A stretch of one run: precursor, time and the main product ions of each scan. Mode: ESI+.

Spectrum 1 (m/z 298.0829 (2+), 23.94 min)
strong (>30%): 300.0615
medium (5-30%): 282.0506 284.0302
weak (<5%): 267.9984

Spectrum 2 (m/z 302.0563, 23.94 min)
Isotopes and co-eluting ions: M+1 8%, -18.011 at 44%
strong (>30%): 50.2991 51.0320 61.9285 62.7303 67.2829 75.9521 77.5594 81.2525 88.7930 130.7379 136.6297 144.5052 270.6138

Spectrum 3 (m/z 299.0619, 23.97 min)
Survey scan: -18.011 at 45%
strong (>30%): 283.0470 285.0276
medium (5-30%): 73.0467 75.0434 91.0570 91.9932 179.0679 189.8573 227.0407 239.0843 250.9594 267.0157 268.9956 299.0624

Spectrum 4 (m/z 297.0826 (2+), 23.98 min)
strong (>30%): 299.0610
medium (5-30%): 281.0502 283.0298
weak (<5%): 73.0467 266.9985

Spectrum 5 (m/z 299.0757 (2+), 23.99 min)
strong (>30%): 301.0586
medium (5-30%): 283.0481 285.0276
weak (<5%): 268.9962

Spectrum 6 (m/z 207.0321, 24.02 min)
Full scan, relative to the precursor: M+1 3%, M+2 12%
strong (>30%): 207.0316
medium (5-30%): 73.0469 91.0575 133.0134 176.9852 191.0022 192.9806

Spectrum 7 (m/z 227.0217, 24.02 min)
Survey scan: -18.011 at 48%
strong (>30%): 91.9956 224.8612

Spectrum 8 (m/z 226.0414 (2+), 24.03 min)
strong (>30%): 228.0402
medium (5-30%): 226.0431 230.0193

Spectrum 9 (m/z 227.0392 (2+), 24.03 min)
strong (>30%): 229.0364
medium (5-30%): 227.0390 231.0174
weak (<5%): 83.0855 84.0248 91.8325 109.4932 148.0554 188.6812 195.4395 215.8350

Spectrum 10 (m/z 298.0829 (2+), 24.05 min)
strong (>30%): 300.0615
medium (5-30%): 282.0506 284.0302
weak (<5%): 267.9985

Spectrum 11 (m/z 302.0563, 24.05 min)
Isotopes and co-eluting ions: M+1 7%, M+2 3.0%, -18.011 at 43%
strong (>30%): 51.1280 51.5132 84.1169 84.6711 99.4116 119.3399 174.4792 205.4817

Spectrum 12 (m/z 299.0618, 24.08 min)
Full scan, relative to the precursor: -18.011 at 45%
strong (>30%): 283.0477 285.0278
medium (5-30%): 53.0257 56.0015 73.0466 75.0433 75.9369 83.9677 91.9948 267.0174 268.9962

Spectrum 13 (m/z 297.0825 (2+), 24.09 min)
strong (>30%): 299.0609
medium (5-30%): 281.0503 283.0297
weak (<5%): 73.0467 266.9985

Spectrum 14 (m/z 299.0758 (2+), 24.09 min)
strong (>30%): 301.0586
medium (5-30%): 283.0482 285.0268
weak (<5%): 73.0467 268.9960

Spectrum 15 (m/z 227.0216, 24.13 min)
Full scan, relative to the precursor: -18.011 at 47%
strong (>30%): 121.1194 159.9443 209.9515

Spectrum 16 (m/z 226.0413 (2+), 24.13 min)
strong (>30%): 228.0402
medium (5-30%): 226.0414 230.0195

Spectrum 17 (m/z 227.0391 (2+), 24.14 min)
strong (>30%): 229.0367
medium (5-30%): 227.0393 231.0167
weak (<5%): 63.6230 91.9954 120.2639 205.2464

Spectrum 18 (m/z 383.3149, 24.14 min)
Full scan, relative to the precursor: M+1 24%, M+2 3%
strong (>30%): 57.0700 71.0855 81.0697 85.1011 95.0856 155.1431
medium (5-30%): 67.0540 70.9924 83.0853 89.0194 91.9940 113.0486 151.9901 355.2141

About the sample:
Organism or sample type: Homo sapiens
Mass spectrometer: Thermo Q Exactive Orbitrap
Preparation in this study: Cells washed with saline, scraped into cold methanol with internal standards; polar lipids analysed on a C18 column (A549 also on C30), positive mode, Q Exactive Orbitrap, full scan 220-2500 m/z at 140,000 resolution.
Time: 24 hours
Genotype: wild type
Treatment: 13C3 serine tracer
Material: lung cancer cells
Strain: A549
Method: reversed phase C18, positive mode
Project: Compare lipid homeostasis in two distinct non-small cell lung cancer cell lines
